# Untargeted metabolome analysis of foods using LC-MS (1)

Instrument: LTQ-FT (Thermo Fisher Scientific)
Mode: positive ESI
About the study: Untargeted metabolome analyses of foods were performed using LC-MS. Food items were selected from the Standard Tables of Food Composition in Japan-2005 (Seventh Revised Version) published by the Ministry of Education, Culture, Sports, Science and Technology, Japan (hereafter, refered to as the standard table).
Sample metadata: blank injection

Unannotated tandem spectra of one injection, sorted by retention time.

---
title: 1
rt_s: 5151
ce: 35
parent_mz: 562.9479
productMz: [545.300,481.372,475.144,396.224,544.483,513.057,506.330,487.545,531.222,375.118,526.212,324.927,553.388,467.661,466.867,221.203,535.471,341.259,457.220,357.090,527.109,247.946,438.232,405.008,516.599,364.821,520.391]
height: [100,59,59,56,51,36,36,35,32,31,30,25,23,21,19,18,17,17,16,15,10,10,10,6,6,5,4]

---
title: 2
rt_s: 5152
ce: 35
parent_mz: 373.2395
productMz: [355.200,265.260,279.265,337.288,336.310,281.337,363.985,339.169,343.121,319.328,271.243,221.879,356.316,342.218,146.894,340.330,326.938,334.156,173.041,255.183,329.097,282.100,259.204,263.187,283.213,273.030,215.132,243.154,117.049,261.016,160.958]
height: [100,21,15,12,11,11,8,7,6,5,5,5,5,5,4,4,4,4,4,4,4,3,3,3,2,2,2,2,2,2,2]

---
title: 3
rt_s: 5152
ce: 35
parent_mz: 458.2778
productMz: [440.173,412.187,441.159,423.947,391.376,293.235,449.482,409.232,386.323,429.804,337.152,343.127,421.317,417.251,362.994,398.950,434.722,455.795,395.423,170.942,371.205,272.083,177.076,351.223,422.180,195.068,427.437,162.917,422.784,309.003]
height: [100,27,19,17,15,14,14,14,13,12,11,9,6,5,5,4,4,4,3,3,3,3,3,3,3,3,2,2,2,2]

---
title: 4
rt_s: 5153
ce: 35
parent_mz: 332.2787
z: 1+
productMz: [276.200,314.140,164.808,170.956,140.819,296.276,315.134,279.150,201.107,300.870,227.263,310.934,238.866,207.870,199.219,283.158,278.090,272.798,260.928,305.016,219.257,269.943,313.382,152.970,247.908,225.153,304.292,177.170,147.079,208.834,252.147,104.976,255.086,265.090,296.884,181.099]
height: [100,69,45,43,38,36,35,35,29,26,24,23,22,20,18,18,17,15,12,11,10,10,10,8,8,7,7,7,6,6,6,6,6,6,5,5]

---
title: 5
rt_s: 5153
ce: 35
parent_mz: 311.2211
productMz: [293.221,275.264,253.230,183.145,211.214,168.892,156.821,181.096,127.073,239.229,221.100,161.058,215.190,153.093]
height: [100,23,9,4,4,4,3,3,3,2,2,2,2,2]

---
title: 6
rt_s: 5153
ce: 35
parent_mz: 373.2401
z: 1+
productMz: [355.303,279.258,354.664,281.201,265.078,356.207,283.141,243.203,363.652,337.390,327.321,341.392,131.071,172.910,329.805,146.935,120.954,323.328,338.153,339.259,273.067,196.965,325.179,200.963,160.875,140.988,305.922]
height: [100,20,18,15,13,10,9,9,8,8,7,7,6,5,5,4,4,4,4,4,4,4,3,3,2,2,2]

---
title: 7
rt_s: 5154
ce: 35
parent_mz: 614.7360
productMz: [596.559,597.477,565.354,423.031,325.264,605.805,600.383,483.810,555.532,578.293,498.039,563.831,552.289,381.468,317.091,511.520,366.096,337.211,172.014,465.124,491.256,506.995,571.738,331.158,486.364,406.323,521.441,535.447,584.484,567.818,548.626]
height: [100,59,45,40,38,27,24,20,19,17,16,16,15,15,15,12,11,11,9,9,7,7,7,6,5,5,4,4,3,3,2]

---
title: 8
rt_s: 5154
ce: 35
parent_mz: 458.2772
productMz: [440.360,373.297,439.364,441.362,342.396,389.342,335.193,276.941,409.069,448.819,337.407,411.408,296.188,293.179,406.875,140.933,325.274,444.873,191.058,318.304,205.021,399.464,363.354,417.356,263.923,366.847,384.198,395.289,316.027,305.160,288.349,426.963,400.330]
height: [100,40,32,31,29,23,21,20,18,15,14,13,13,13,12,12,12,11,10,10,9,8,8,7,7,6,5,4,4,4,3,3,3]

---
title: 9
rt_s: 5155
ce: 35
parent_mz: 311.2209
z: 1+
productMz: [293.157,275.187,211.111,251.196,225.076,253.028]
height: [100,13,5,4,4,3]

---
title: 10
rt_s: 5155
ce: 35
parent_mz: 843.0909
productMz: [798.353,824.213,611.546,665.734,758.388,725.712,791.518,581.525,796.124,618.471]
height: [100,79,73,55,54,47,46,30,22,14]

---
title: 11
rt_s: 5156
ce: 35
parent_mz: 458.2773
productMz: [440.229,412.145,423.376,441.124,439.467,416.345,403.100,449.797,409.110,187.219,405.114,199.156,368.029,391.091,427.165,336.076,162.860,422.511,372.934,400.395,388.436,377.375,147.112,176.980,191.996,357.424,222.778,250.158,404.216,190.185,366.702,401.293,317.990,169.009]
height: [100,52,38,37,30,27,24,23,22,13,12,11,10,8,8,8,7,7,7,7,7,6,6,6,5,5,5,5,4,4,4,3,3,3]

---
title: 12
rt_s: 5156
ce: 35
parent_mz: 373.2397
productMz: [355.226,281.100,172.962,279.257,299.104,196.905,203.103,146.916,265.213,337.321,329.211,328.219,231.227,232.791,263.193,311.135,363.869,221.228,205.147,169.036,227.289,122.954]
height: [100,12,9,8,7,6,5,5,5,5,4,4,4,3,3,3,3,3,3,2,2,2]

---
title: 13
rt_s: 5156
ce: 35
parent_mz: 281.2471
productMz: [245.277,263.190,264.955,109.004,237.105,168.890,120.879,180.936,174.996,223.236,134.903,178.835,250.129,239.113,207.054,240.263,188.992,206.100,199.210,193.000,253.084,221.069]
height: [100,84,24,17,14,12,10,10,7,7,7,7,7,6,6,5,5,3,3,3,3,2]

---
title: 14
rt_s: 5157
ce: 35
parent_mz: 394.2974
productMz: [376.080,341.152,229.116,215.048,377.299,385.357,360.016,271.078,337.280,279.311,269.025,332.997,132.927,389.071,362.776,300.315,317.263,196.901,224.945,358.359,184.986,349.731,171.078,263.921,148.944,186.154,247.182,212.802,345.268,243.124,365.426,253.135]
height: [100,60,21,21,18,16,13,12,12,11,11,9,8,7,6,6,5,5,5,5,5,5,4,3,3,3,3,3,3,3,2,2]

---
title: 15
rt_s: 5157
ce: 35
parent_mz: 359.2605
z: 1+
productMz: [341.239,251.255,265.319,323.393,233.110,341.888,247.159,314.167]
height: [100,21,10,5,3,2,2,2]

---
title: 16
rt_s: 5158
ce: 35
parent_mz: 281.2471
productMz: [263.111,245.212,223.078,175.011,211.001,265.086,161.154,163.009,146.942,139.094,239.152,154.817,235.111,136.980,122.896,277.140,253.105,183.032,216.993,199.159,240.246,203.221,263.900,205.238,237.101,169.074,192.911,206.885,148.934,201.221,118.892,112.955,150.826,197.194,272.267,181.027]
height: [100,70,13,9,9,8,8,8,7,7,6,6,5,5,5,5,5,5,4,4,4,4,4,4,4,4,4,3,3,3,3,3,3,3,3,3]

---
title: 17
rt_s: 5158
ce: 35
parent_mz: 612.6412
productMz: [571.060,581.271,465.866,595.435,267.825,603.654,356.181,501.160,566.155,561.262,510.069,594.477,395.377,310.975,508.405,226.954,447.210,588.470,553.085,467.907]
height: [100,90,68,63,53,51,42,41,40,38,36,36,30,29,28,26,19,17,14,7]

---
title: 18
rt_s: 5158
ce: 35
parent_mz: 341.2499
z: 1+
productMz: [324.307,323.345,293.055,248.235,245.137,325.317,297.281,305.288,311.128,135.092]
height: [100,32,11,4,3,3,3,3,3,3]

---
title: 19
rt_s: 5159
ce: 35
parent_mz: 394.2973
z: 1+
productMz: [341.205,376.307,377.198,359.185,348.144,285.173,353.011,213.171,353.746,135.001,271.151,328.881,234.926,155.039,299.038,229.282,151.133,279.312,301.346,122.047,251.720,357.403,363.197,331.786,267.131,247.234,282.265,280.067,214.965]
height: [100,57,35,19,15,13,11,11,10,8,7,7,6,6,5,5,5,5,5,4,4,3,3,3,3,3,3,3,3]

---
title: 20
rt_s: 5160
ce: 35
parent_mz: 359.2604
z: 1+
productMz: [341.192,251.306,265.213,342.301,323.269,173.037,247.272]
height: [100,16,11,5,4,3,2]

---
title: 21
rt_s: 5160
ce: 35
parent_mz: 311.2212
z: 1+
productMz: [295.180,182.915,142.996,171.147,277.046,296.137,229.007,235.122]
height: [100,4,3,3,3,3,3,2]

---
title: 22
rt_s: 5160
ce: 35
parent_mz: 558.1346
productMz: [539.918,522.555,505.170,371.087,357.136,449.258,460.154,374.922,419.769,401.185,540.942,470.374,501.894,409.888,246.145,551.073,487.348]
height: [100,92,50,49,44,29,24,17,16,15,13,11,10,10,9,6,6]

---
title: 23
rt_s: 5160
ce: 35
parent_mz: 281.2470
productMz: [263.113,245.293,204.939,155.042,222.991,264.192,250.136,163.184,199.044,175.111,135.059,224.942,138.907,211.114,113.139,123.049,183.125,189.087,179.078,221.148,264.935,95.080,197.038,235.139,246.045,124.974,193.186,217.011]
height: [100,60,8,7,7,7,7,7,7,7,6,6,5,5,5,5,5,5,4,4,4,3,3,3,3,2,2,2]

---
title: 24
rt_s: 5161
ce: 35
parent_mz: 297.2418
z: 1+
productMz: [279.255,239.183,237.276,197.048,261.204,221.201,211.071,243.154,183.075,251.100,168.939,139.081,225.171,255.271]
height: [100,13,7,7,4,4,4,3,3,3,2,2,2,2]

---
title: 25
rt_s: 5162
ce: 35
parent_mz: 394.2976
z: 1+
productMz: [376.260,341.306,377.268,358.832,348.370,385.463,185.069,213.270,141.901,373.660,353.227,384.746,335.324,327.307,126.967,235.164,281.183,257.285,300.747,271.270,343.228,323.299,332.399,156.889]
height: [100,99,46,23,19,18,17,16,15,15,13,13,12,11,11,9,9,8,7,5,4,4,4,3]

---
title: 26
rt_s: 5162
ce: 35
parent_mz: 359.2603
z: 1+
productMz: [341.227,251.278,265.217,183.208,237.089,323.226,315.209]
height: [100,22,17,3,3,3,2]

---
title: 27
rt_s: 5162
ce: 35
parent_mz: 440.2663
productMz: [422.258,353.240,386.711,421.439,430.948,404.994,369.332,241.147,425.303,399.394,390.957,295.237,394.992,394.195,380.169,422.993,281.170,398.751,348.835,196.193,233.189,249.314,328.763,187.104,203.215,385.407,373.108,163.076,356.744,170.858,405.748,172.932,297.227,396.185,257.135,377.343]
height: [100,43,35,23,20,15,15,14,13,11,11,11,10,10,10,9,9,8,8,8,7,7,6,5,5,5,5,4,4,4,3,3,3,3,3,3]

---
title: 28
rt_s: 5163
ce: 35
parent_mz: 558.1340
productMz: [522.843,540.176,439.179,488.262,357.063,505.414,227.086,380.263,379.149,463.745,371.330,410.223,486.362,526.850,499.958,511.560,527.934,548.797,541.285,504.675,493.850,341.253,297.268,506.230,498.402,390.246,477.457,263.191]
height: [100,14,11,11,10,10,6,6,6,5,5,5,5,5,5,5,4,4,4,4,3,3,3,3,3,3,3,2]

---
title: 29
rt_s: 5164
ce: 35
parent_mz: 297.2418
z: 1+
productMz: [279.243,239.116,225.164,197.028,255.186,237.098,193.175,251.046,261.306]
height: [100,9,4,4,4,3,3,2,2]

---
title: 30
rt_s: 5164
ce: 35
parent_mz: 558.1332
productMz: [522.718,505.114,371.012,541.316,540.282,383.911,490.503,516.540,486.235,247.051,305.246,250.898,479.281,523.456,501.841,435.383,494.073,539.327,489.232,449.146,521.402,313.087,542.301,417.287]
height: [100,59,28,19,16,16,9,8,7,7,6,6,5,5,4,4,4,3,3,3,3,2,2,2]

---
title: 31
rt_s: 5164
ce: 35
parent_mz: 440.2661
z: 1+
productMz: [422.206,386.704,353.173,366.933,394.199,423.164,354.171,189.067,404.415,431.291,425.761,405.214,173.015,221.135,292.310,421.379,377.423,138.003,356.304,349.736,197.196,346.864,179.031,399.294,396.224,160.805,391.213,277.325,340.064,253.260,346.087,335.356,141.171,383.442,185.120,181.233]
height: [100,28,26,25,21,20,20,18,17,17,15,15,13,10,10,10,10,10,9,9,8,8,7,7,7,7,7,6,6,6,5,5,5,4,4,3]

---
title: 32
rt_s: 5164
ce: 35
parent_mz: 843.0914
productMz: [824.202,787.553,775.854,825.384,770.160,789.277,784.737,664.421,590.234,799.123,584.390,774.534]
height: [100,80,46,43,43,35,28,27,15,15,14,10]

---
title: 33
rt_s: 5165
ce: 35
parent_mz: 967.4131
productMz: [902.661,948.521,933.308,886.809,551.207]
height: [100,93,80,59,36]

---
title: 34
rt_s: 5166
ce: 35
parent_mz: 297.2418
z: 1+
productMz: [279.275,239.237,237.206,210.983,197.033,261.192,183.081,225.208,255.184]
height: [100,10,7,5,5,5,3,3,3]

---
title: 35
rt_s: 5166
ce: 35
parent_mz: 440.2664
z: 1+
productMz: [422.190,421.318,387.323,404.324,353.224,295.252,282.245,348.351,365.379,366.248,189.229,342.313,202.232,397.016,262.910,423.245,382.277,203.225,137.033,366.933,279.169,405.396,251.284,424.882,206.035,218.973,159.140,359.201,278.154,379.159,281.104,373.257,155.067,153.121,370.710,196.049]
height: [100,90,44,39,23,17,16,16,15,15,15,13,11,11,11,11,10,10,10,10,10,9,9,8,7,7,7,7,6,6,6,6,5,5,5,4]

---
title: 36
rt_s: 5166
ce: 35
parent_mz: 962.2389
productMz: [915.776,334.221,943.685,813.219,318.888,898.393,923.257,366.443,610.834,659.509,451.266]
height: [100,83,75,68,49,37,33,20,15,14,7]

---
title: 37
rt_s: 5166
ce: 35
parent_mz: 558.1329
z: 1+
productMz: [523.627,540.168,541.237,506.040,505.124,487.224,357.001,524.453,449.200,357.708,423.407,299.315,496.431,526.535,374.819,470.243,211.825,490.290,491.305,376.050,233.892,509.403,389.261,371.213,477.967,344.014,310.184,470.844]
height: [100,35,31,29,20,19,15,15,10,10,9,9,8,7,7,7,7,6,6,6,5,5,5,5,4,4,2,2]

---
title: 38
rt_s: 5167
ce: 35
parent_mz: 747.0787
productMz: [512.405,679.201,661.164,571.382,728.285]
height: [100,85,55,39,27]

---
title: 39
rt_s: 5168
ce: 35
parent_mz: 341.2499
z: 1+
productMz: [325.196,307.224,301.131,247.204,294.249]
height: [100,7,3,3,2]

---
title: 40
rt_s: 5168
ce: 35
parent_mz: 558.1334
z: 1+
productMz: [523.745,541.542,505.708,405.968,509.329,540.451,518.169,357.176,550.482,369.404,358.128,528.389,372.042,400.189,490.531,517.393,223.272,200.025,468.470,229.175,297.743,499.231,279.057,265.022,513.206,423.703,328.262,514.177,433.298,507.538,342.117]
height: [100,26,16,13,13,13,12,10,10,10,9,9,9,9,8,8,7,6,6,6,6,5,5,4,4,4,4,3,3,3,2]
